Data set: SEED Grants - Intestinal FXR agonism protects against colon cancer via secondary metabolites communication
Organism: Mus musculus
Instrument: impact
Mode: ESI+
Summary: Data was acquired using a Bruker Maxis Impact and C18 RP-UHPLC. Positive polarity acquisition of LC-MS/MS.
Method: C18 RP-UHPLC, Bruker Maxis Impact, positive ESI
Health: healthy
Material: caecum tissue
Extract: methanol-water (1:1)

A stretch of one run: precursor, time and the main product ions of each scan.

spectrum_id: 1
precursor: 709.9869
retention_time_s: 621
mzs: [709.9841,438.2877,496.3293,554.3702,583.3932,467.3086,447.2931,612.4121,525.3497,409.2658]
intensities: [100,41,39,37,36,35,35,34,34,32]

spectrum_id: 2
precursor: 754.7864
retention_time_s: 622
mzs: [175.1315,583.3873,115.0747,505.3347,709.9849,709.7327,737.5026,438.2891,695.4608,641.4324]
intensities: [100,68,65,65,64,58,51,49,46,45]

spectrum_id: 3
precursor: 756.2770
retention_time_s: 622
mzs: [753.4975,117.0895,525.3423,233.1764,447.2897,175.1345,621.4291,649.4270,695.4520,521.3303]
intensities: [100,93,92,91,86,85,83,82,77,77]

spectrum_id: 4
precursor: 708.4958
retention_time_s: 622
mzs: [583.3930,525.3500,438.2878,554.3696,447.2931,679.4598,496.3315,563.3748,467.3078,409.2657]
intensities: [100,95,88,85,84,80,80,76,71,69]

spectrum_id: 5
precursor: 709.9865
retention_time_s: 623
mzs: [709.9849,496.3286,467.3093,438.2887,554.3709,409.2650,525.3463,679.4575,583.3923,525.8516]
intensities: [100,44,38,38,38,36,35,34,34,31]

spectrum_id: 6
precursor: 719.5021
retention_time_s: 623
mzs: [175.1325,447.2899,489.3211,438.2862,233.1767,583.3953,679.4593,445.2799,467.3103,505.3315]
intensities: [100,99,85,79,75,74,72,68,67,59]

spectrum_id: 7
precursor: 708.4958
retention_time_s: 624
mzs: [438.2878,496.3290,467.3086,583.3916,447.2920,554.3737,612.4161,409.2667,679.4620,525.3503]
intensities: [100,96,95,82,81,77,77,77,73,71]

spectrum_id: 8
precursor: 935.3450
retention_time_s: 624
mzs: [175.1328,117.0904,233.1754,447.2936,554.3727,505.3322,525.3528,679.4590,853.5828,911.6196]
intensities: [100,78,72,69,67,66,61,59,55,55]

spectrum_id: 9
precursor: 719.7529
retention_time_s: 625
mzs: [496.3271,117.0894,175.1328,467.3058,505.3347,670.4558,438.2895,489.3174,621.4183,466.3053]
intensities: [100,91,88,86,84,82,80,74,74,70]

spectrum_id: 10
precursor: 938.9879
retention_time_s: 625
mzs: [938.9838,496.3316,525.3488,554.3703,467.3085,583.3932,175.1324,583.8969,612.4127,389.2522]
intensities: [100,44,44,40,32,32,32,31,31,31]

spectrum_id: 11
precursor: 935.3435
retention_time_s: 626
mzs: [175.1326,737.4976,117.0906,233.1730,447.2935,554.3726,621.4169,612.4125,583.3890,641.4324]
intensities: [100,67,62,60,60,56,53,53,51,47]

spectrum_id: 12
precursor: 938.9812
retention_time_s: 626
mzs: [938.9852,467.3098,409.2668,911.6304,583.3950,525.3469,496.3257,505.3330,612.4124,175.1323]
intensities: [100,29,27,27,24,24,24,22,22,22]

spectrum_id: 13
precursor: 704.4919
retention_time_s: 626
mzs: [447.2944,563.3760,505.3345,679.4596,467.3065,621.4183,175.1322,233.1747,496.3286,389.2512]
intensities: [100,96,85,83,69,68,66,66,66,62]

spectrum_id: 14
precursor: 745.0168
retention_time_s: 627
mzs: [505.3387,175.1351,117.0939,389.2489,448.2941,233.1724,447.2956,453.2942,709.4686,438.2875]
intensities: [100,81,79,76,71,71,68,65,65,63]

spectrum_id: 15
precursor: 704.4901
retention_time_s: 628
mzs: [621.4171,447.2924,563.3770,505.3336,525.3486,175.1327,467.3089,679.4594,233.1741,389.2528]
intensities: [100,100,98,87,75,73,72,72,70,67]

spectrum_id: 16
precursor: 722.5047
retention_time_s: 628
mzs: [720.7413,720.9897,720.4871,709.7306,583.3937,709.9792,447.2933,445.2787,495.3227,389.2477]
intensities: [100,63,54,32,26,25,20,20,18,17]

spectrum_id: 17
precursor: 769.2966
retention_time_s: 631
mzs: [621.4200,737.5021,679.4537,505.3370,563.3763,389.2530,233.1752,447.2940,371.2415,641.4262]
intensities: [100,77,73,73,66,45,44,42,38,35]

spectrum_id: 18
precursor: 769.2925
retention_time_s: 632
mzs: [621.4176,737.4970,679.4605,505.3344,447.2909,563.3785,117.0896,496.3297,583.3940,680.4652]
intensities: [100,84,76,76,70,59,56,51,49,48]

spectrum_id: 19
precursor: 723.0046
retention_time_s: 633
mzs: [720.7411,720.9880,720.4866,721.2418,721.4930,709.7327,175.1353,438.2883,445.2777,387.2358]
intensities: [100,98,98,66,41,36,34,30,30,30]

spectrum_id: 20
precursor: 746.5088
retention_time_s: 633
mzs: [746.5102,709.4705,709.7276,233.1738,641.9315,447.2924,419.2634,598.4004,175.1326,679.4585]
intensities: [100,28,28,27,26,25,22,21,20,18]

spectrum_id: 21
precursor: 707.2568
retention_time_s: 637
mzs: [467.3084,438.2880,525.3521,496.3287,409.2658,447.2920,505.3355,554.3707,679.4584,621.4197]
intensities: [100,96,94,92,91,90,78,77,75,74]

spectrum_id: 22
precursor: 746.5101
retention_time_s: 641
mzs: [746.5114,233.1766,438.2900,540.3601,737.5073,467.3069,679.4573,563.3753,115.0757,117.0924]
intensities: [100,28,25,22,22,20,20,20,20,19]

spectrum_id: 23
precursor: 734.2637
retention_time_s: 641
mzs: [233.1754,563.3836,447.2953,402.2637,175.1329,438.2892,117.0905,389.2520,115.0753,525.3388]
intensities: [100,94,83,67,65,62,49,47,45,44]

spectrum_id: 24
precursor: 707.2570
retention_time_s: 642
mzs: [438.2866,447.2935,554.3713,409.2678,525.3512,679.4586,467.3089,583.3921,496.3289,505.3335]
intensities: [100,96,92,89,89,88,87,84,81,79]

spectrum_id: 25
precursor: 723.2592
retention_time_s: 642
mzs: [709.4841,720.7410,721.2406,447.2900,679.4583,709.7253,621.4163,467.3100,505.3326,720.4966]
intensities: [100,68,57,55,52,51,50,49,49,46]

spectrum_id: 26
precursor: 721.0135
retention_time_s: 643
mzs: [447.2951,679.4580,175.1317,233.1749,389.2509,583.3895,621.4169,467.3078,554.3705,525.3475]
intensities: [100,100,99,93,89,85,83,76,74,73]

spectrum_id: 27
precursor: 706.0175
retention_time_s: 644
mzs: [447.2924,496.3279,467.3069,525.3501,563.3751,505.3339,409.2660,554.3706,621.4175,679.4612]
intensities: [100,90,85,82,81,81,80,79,74,71]

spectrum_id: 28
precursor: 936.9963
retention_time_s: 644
mzs: [175.1323,233.1732,911.6279,447.2937,853.5852,679.4563,525.3546,554.3724,795.5407,583.3929]
intensities: [100,89,87,85,75,74,62,62,61,54]

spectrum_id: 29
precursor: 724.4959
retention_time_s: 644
mzs: [724.4944,709.9843,447.2946,709.7372,612.4096,685.4323,710.2338,583.3922,496.3296,679.4598]
intensities: [100,68,66,61,52,47,47,47,46,46]

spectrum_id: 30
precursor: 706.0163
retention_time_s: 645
mzs: [438.2877,621.4175,447.2911,409.2657,679.4589,554.3719,467.3062,496.3279,505.3357,563.3751]
intensities: [100,98,95,86,83,82,82,81,79,77]

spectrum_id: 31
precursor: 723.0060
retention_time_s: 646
mzs: [467.3081,447.2947,621.4189,505.3343,525.3457,389.2492,709.4839,233.1722,496.3252,563.3771]
intensities: [100,92,82,77,76,69,68,65,62,61]

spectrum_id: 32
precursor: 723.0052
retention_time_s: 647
mzs: [447.2924,563.3731,679.4553,496.3252,621.4191,371.2378,554.3712,641.4326,467.3107,389.2506]
intensities: [100,85,75,72,61,61,56,54,53,52]

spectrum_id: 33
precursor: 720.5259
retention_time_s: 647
mzs: [447.2906,175.1315,679.4626,621.4203,438.2907,233.1734,117.0903,563.3766,554.3726,505.3272]
intensities: [100,92,87,81,79,78,78,73,70,66]

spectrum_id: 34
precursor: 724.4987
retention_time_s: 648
mzs: [724.4930,409.2670,447.2939,679.4584,505.3333,389.2544,496.3316,709.7308,467.3056,583.3921]
intensities: [100,61,61,56,54,50,50,48,47,43]

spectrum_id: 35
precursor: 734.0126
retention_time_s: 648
mzs: [175.1335,438.2860,233.1744,117.0908,447.2903,621.4190,467.3117,496.3266,679.4560,431.2869]
intensities: [100,98,89,79,72,54,53,49,48,48]

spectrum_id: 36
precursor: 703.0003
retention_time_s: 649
mzs: [563.3782,679.4617,621.4195,175.1331,233.1741,447.2928,117.0923,505.3314,389.2479,506.3391]
intensities: [100,94,74,67,67,65,63,59,59,36]

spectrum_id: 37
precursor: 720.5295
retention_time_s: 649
mzs: [496.3309,679.4648,505.3339,447.2923,175.1327,233.1744,389.2494,563.3737,525.3508,467.3081]
intensities: [100,99,96,96,91,88,75,74,73,72]

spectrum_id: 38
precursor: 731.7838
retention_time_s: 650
mzs: [233.1741,447.2965,525.3487,679.4548,467.3097,554.3666,505.3358,612.4092,117.0891,175.1350]
intensities: [100,96,88,82,77,74,65,61,59,55]

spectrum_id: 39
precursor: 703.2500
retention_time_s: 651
mzs: [621.4191,447.2943,679.4606,563.3750,175.1320,505.3332,389.2507,554.3770,117.0912,467.3069]
intensities: [100,97,86,78,76,61,56,51,47,38]

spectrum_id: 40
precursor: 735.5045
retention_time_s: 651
mzs: [735.5001,621.4175,438.2886,525.3450,563.3741,117.0912,447.2930,576.3882,679.4539,554.3696]
intensities: [100,33,33,30,30,27,25,25,23,22]

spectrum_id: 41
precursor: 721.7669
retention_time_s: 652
mzs: [447.2926,505.3337,679.4564,525.3508,389.2509,496.3246,563.3773,554.3709,583.3907,233.1741]
intensities: [100,81,67,62,62,58,57,57,51,50]

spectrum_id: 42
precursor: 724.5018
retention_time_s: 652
mzs: [724.4952,447.2924,679.4600,505.3373,563.3751,583.3882,525.3517,496.3300,389.2498,621.4201]
intensities: [100,53,52,44,42,41,40,39,36,36]

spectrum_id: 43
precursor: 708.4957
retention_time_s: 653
mzs: [496.3299,438.2872,525.3527,467.3087,679.4604,447.2928,409.2657,563.3755,583.3946,505.3339]
intensities: [100,97,91,89,88,84,83,77,77,76]

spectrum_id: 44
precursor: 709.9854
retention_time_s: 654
mzs: [709.9833,438.2872,496.3291,409.2642,389.2508,447.2916,467.3064,679.4591,583.3916,380.2435]
intensities: [100,39,36,35,34,33,33,32,30,30]

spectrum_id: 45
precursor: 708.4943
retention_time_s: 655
mzs: [447.2921,679.4604,505.3339,496.3283,525.3494,467.3090,583.3916,389.2502,409.2671,563.3751]
intensities: [100,81,80,80,79,74,72,66,65,64]

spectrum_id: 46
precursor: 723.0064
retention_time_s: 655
mzs: [447.2945,505.3362,554.3719,621.4159,496.3279,467.3108,563.3756,175.1327,679.4604,525.3483]
intensities: [100,71,66,65,63,63,63,62,61,59]

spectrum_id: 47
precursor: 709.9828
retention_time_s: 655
mzs: [709.9836,525.3521,409.2647,447.2904,505.3335,496.3298,467.3070,583.3946,554.3679,438.2865]
intensities: [100,46,43,43,40,36,35,33,33,32]

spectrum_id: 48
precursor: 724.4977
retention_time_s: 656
mzs: [724.4966,554.3726,505.3341,525.3494,641.4318,583.3927,389.2510,563.3769,447.2907,409.2668]
intensities: [100,59,58,47,47,46,44,41,40,40]

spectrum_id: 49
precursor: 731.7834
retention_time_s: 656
mzs: [447.2951,233.1760,117.0893,175.1322,679.4666,563.3707,549.3623,621.4183,505.3394,431.2834]
intensities: [100,99,92,90,75,70,60,60,59,58]

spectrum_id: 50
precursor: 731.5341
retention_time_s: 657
mzs: [175.1334,233.1731,115.0729,447.2936,117.0916,467.3119,491.3199,438.2896,409.2657,663.4429]
intensities: [100,84,67,67,62,61,54,54,50,49]

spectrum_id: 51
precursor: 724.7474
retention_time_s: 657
mzs: [505.3315,724.7460,496.3285,467.3097,438.2870,583.3950,447.2925,554.3694,679.4598,621.4180]
intensities: [100,92,88,83,74,69,68,68,65,64]

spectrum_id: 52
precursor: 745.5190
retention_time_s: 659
mzs: [505.3338,737.5029,233.1758,175.1327,621.4257,447.2908,525.3600,496.3335,583.8876,409.2646]
intensities: [100,91,90,85,81,72,64,63,61,59]

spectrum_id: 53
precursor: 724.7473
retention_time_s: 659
mzs: [724.7460,447.2906,525.3544,505.3332,621.4169,496.3317,563.3743,496.8295,554.3707,467.3040]
intensities: [100,83,72,64,63,60,60,58,58,56]

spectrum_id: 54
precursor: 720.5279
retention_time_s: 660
mzs: [447.2931,496.3286,621.4190,505.3338,175.1319,389.2505,679.4583,563.3724,554.3736,409.2692]
intensities: [100,93,91,86,85,84,76,71,70,68]

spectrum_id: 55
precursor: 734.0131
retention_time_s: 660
mzs: [117.0905,679.4608,505.3321,583.3942,496.3293,563.3746,175.1343,409.2643,233.1767,467.3037]
intensities: [100,90,89,85,84,83,82,72,69,67]

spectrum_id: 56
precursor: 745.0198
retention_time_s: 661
mzs: [175.1317,679.4650,157.1220,737.4975,447.2941,709.4745,598.3965,554.3641,525.8536,563.3712]
intensities: [100,72,71,50,46,43,43,42,40,39]

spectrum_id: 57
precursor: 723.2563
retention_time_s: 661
mzs: [496.3272,447.2932,679.4587,505.3337,467.3078,554.3739,563.3759,621.4182,409.2675,438.2844]
intensities: [100,92,90,85,79,73,70,69,69,67]

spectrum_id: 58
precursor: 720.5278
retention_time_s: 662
mzs: [447.2926,679.4615,505.3345,563.3768,233.1739,621.4179,554.3719,467.3087,525.3495,438.2868]
intensities: [100,88,76,73,63,62,60,55,52,51]

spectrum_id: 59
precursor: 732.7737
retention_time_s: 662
mzs: [447.2952,117.0902,505.3317,175.1312,576.3859,679.4615,621.4158,438.2861,607.4043,233.1739]
intensities: [100,88,87,84,77,74,72,66,65,65]

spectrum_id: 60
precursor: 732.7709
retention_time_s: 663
mzs: [447.2968,117.0909,175.1316,563.3783,505.3315,233.1734,679.4525,389.2516,525.3477,438.2866]
intensities: [100,98,96,80,70,70,63,60,60,55]

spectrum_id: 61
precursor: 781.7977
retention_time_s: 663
mzs: [563.3770,621.4160,737.4976,679.4596,117.0903,175.1312,505.3369,447.2892,233.1751,738.5005]
intensities: [100,86,74,69,67,63,61,52,50,50]

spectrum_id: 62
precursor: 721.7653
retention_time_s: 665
mzs: [554.3691,505.3338,496.3280,563.3742,679.4583,438.2839,583.3923,447.2925,621.4188,525.3478]
intensities: [100,93,92,88,84,73,73,73,71,71]

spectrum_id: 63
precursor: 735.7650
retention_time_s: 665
mzs: [175.1316,117.0901,115.0742,447.2921,605.4025,389.2482,525.3538,505.3347,583.3874,409.2647]
intensities: [100,94,84,80,77,74,74,68,61,60]

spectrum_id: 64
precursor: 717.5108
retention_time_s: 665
mzs: [563.3779,505.3324,679.4574,621.4180,233.1763,496.3304,117.0907,175.1323,389.2500,447.2927]
intensities: [100,86,75,74,66,64,56,52,46,36]

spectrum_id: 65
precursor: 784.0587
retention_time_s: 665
mzs: [621.4178,679.4593,737.5009,175.1326,563.3727,505.3323,117.0918,447.2897,680.4659,389.2490]
intensities: [100,98,95,79,72,66,66,47,46,39]

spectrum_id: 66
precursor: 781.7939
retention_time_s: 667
mzs: [737.5013,621.4199,679.4617,563.3714,117.0898,447.2935,175.1299,313.1994,389.2517,233.1777]
intensities: [100,83,82,64,54,42,41,39,38,36]

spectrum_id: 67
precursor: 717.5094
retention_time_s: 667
mzs: [233.1741,175.1316,505.3315,679.4603,447.2931,563.3743,389.2488,621.4169,117.0893,291.2162]
intensities: [100,85,82,80,79,73,67,56,56,44]

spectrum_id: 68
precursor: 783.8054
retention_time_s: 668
mzs: [679.4578,737.5002,505.3290,621.4180,563.3753,175.1341,389.2475,447.2959,583.3988,506.3361]
intensities: [100,92,62,61,54,39,33,29,28,26]

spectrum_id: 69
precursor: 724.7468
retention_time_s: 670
mzs: [724.7440,467.3088,438.2865,525.3516,409.2673,447.2909,554.3711,496.3293,679.4628,583.3928]
intensities: [100,85,84,83,76,76,72,68,67,59]

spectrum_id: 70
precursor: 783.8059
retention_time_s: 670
mzs: [563.3774,621.4191,737.5070,679.4645,505.3364,447.2885,496.3297,175.1311,438.2851,612.4017]
intensities: [100,97,72,64,52,51,38,38,36,36]

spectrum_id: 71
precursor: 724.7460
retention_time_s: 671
mzs: [583.3904,438.2855,496.3284,724.7456,467.3069,525.3503,447.2937,554.3707,679.4592,621.4178]
intensities: [100,94,88,84,82,80,78,77,72,69]

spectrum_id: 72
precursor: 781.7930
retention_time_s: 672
mzs: [621.4199,737.5072,679.4568,563.3793,117.0916,233.1730,505.3360,175.1322,447.2914,389.2541]
intensities: [100,76,75,54,54,53,51,49,45,35]

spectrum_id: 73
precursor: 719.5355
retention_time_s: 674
mzs: [447.2938,505.3353,563.3761,679.4602,438.2875,117.0897,621.4210,175.1333,554.3730,496.3278]
intensities: [100,90,88,87,72,69,67,65,62,60]

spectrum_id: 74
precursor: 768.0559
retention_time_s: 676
mzs: [724.2401,117.0902,175.1324,447.2930,737.4955,233.1772,389.2538,724.4938,563.3699,521.3379]
intensities: [100,59,49,48,48,47,41,39,35,33]

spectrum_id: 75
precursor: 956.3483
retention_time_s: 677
mzs: [233.1774,447.2872,175.1336,679.4661,583.3873,795.5496,117.0903,438.2822,291.2111,853.5838]
intensities: [100,80,79,72,70,68,62,57,54,54]

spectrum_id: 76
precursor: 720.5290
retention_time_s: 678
mzs: [447.2935,496.3302,467.3078,563.3773,679.4614,505.3349,621.4204,525.3494,583.3906,233.1749]
intensities: [100,90,89,88,83,83,78,78,74,64]

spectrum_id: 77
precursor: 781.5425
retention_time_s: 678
mzs: [621.4167,175.1325,737.5006,563.3761,679.4583,505.3388,497.3247,680.4655,447.2975,583.3892]
intensities: [100,77,74,72,56,50,39,38,36,35]

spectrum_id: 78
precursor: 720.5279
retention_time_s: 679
mzs: [447.2932,505.3353,496.3285,438.2876,563.3760,679.4590,389.2513,467.3080,621.4178,525.3502]
intensities: [100,79,76,74,71,70,65,57,57,56]

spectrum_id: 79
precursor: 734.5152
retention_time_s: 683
mzs: [447.2920,525.3530,505.3320,409.2651,233.1725,115.0742,117.0901,175.1310,431.2797,389.2469]
intensities: [100,92,90,90,88,81,80,79,73,70]

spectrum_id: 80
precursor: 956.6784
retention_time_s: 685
mzs: [175.1320,505.3354,233.1732,679.4629,117.0910,911.6259,737.5063,583.3874,621.4186,496.8281]
intensities: [100,82,64,53,50,49,48,47,46,45]

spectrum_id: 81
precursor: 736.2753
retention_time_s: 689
mzs: [233.1723,724.4904,554.3763,505.3335,621.4099,117.0898,679.4613,563.3757,496.3259,496.8245]
intensities: [100,91,89,85,84,81,79,78,77,68]

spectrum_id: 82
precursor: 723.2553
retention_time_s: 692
mzs: [679.4590,496.3278,505.3346,525.3489,467.3081,447.2926,583.3912,438.2875,621.4172,389.2513]
intensities: [100,99,96,96,92,91,88,86,79,79]

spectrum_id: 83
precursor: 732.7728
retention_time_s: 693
mzs: [621.4166,447.2884,496.3257,175.1323,505.3288,489.3209,491.3208,389.2506,233.1735,157.1223]
intensities: [100,100,95,81,78,76,74,73,72,66]

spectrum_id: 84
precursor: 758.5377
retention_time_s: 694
mzs: [175.1330,233.1751,737.5016,447.2967,117.0899,482.3140,157.1229,738.5203,389.2508,424.2739]
intensities: [100,95,95,85,83,83,81,79,77,74]

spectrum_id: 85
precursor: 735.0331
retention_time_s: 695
mzs: [233.1743,679.4593,447.2897,175.1326,496.3301,117.0923,505.3365,563.3771,621.4172,525.3490]
intensities: [100,80,73,71,70,67,65,57,57,56]

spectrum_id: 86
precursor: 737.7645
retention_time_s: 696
mzs: [621.4188,583.3932,505.3351,389.2503,115.0757,175.1331,233.1724,563.3757,612.4094,724.4977]
intensities: [100,70,69,60,60,58,56,56,56,54]

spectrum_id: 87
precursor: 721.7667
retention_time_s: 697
mzs: [621.4165,438.2872,467.3059,505.3327,447.2927,496.3294,389.2511,679.4605,554.3697,563.3760]
intensities: [100,99,99,96,92,83,80,79,79,77]

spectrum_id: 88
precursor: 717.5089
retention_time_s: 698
mzs: [447.2904,233.1741,505.3325,117.0900,175.1332,563.3783,621.4165,583.3926,679.4567,389.2471]
intensities: [100,97,96,95,93,72,68,52,49,46]

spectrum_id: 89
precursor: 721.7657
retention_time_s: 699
mzs: [447.2929,679.4573,563.3779,117.0906,467.3069,525.3500,554.3699,438.2866,505.3340,621.4178]
intensities: [100,91,89,87,84,81,77,75,75,74]

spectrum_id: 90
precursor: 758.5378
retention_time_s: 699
mzs: [233.1729,175.1318,737.5017,505.3335,511.3347,157.1211,525.3452,117.0920,447.2899,496.3297]
intensities: [100,94,69,62,61,54,51,49,45,45]

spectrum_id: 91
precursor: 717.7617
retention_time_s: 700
mzs: [175.1326,563.3773,233.1744,447.2928,679.4559,117.0897,505.3346,621.4180,467.3104,525.3480]
intensities: [100,98,97,89,87,82,79,75,53,50]

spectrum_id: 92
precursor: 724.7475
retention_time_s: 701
mzs: [525.3495,724.7477,447.2913,467.3078,438.2883,496.3271,505.3324,389.2517,409.2665,525.8500]
intensities: [100,83,80,73,72,63,59,59,58,57]

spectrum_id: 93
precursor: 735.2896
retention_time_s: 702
mzs: [621.4150,563.3771,505.3350,447.2936,233.1757,525.3497,409.2676,679.4576,389.2514,641.4319]
intensities: [100,98,97,85,83,69,69,68,68,65]

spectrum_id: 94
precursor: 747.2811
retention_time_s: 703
mzs: [175.1314,117.0907,233.1773,679.4589,157.1219,505.3320,621.4134,115.0742,409.2629,489.3189]
intensities: [100,91,78,56,53,52,52,51,50,45]

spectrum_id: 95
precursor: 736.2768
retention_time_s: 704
mzs: [563.3738,117.0913,679.4571,175.1327,525.3505,467.3042,621.4161,233.1736,554.3695,409.2636]
intensities: [100,96,95,87,83,74,73,73,69,66]

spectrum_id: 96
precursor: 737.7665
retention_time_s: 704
mzs: [679.4589,175.1332,563.3712,554.3729,505.3369,447.2917,438.2865,496.3303,117.0914,583.3896]
intensities: [100,95,89,88,87,84,83,82,73,70]

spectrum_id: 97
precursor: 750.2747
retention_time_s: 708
mzs: [233.1731,447.2935,467.3076,175.1337,737.4995,554.3715,489.3177,583.3940,117.0894,389.2523]
intensities: [100,75,74,74,65,63,60,56,55,52]

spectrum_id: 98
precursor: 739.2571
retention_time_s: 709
mzs: [739.2509,737.5016,679.4611,496.3289,389.2506,447.2912,505.3320,621.4158,525.3511,583.3927]
intensities: [100,82,80,76,71,70,68,67,67,66]

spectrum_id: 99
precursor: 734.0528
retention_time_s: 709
mzs: [505.3360,447.2908,233.1740,175.1322,563.3736,679.4572,496.3316,621.4174,554.3679,117.0908]
intensities: [100,99,93,89,83,82,70,70,68,67]

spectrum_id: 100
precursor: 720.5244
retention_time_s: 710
mzs: [505.3339,447.2914,621.4177,175.1330,233.1742,563.3769,389.2531,554.3719,467.3056,583.3882]
intensities: [100,97,81,75,73,70,70,70,67,67]
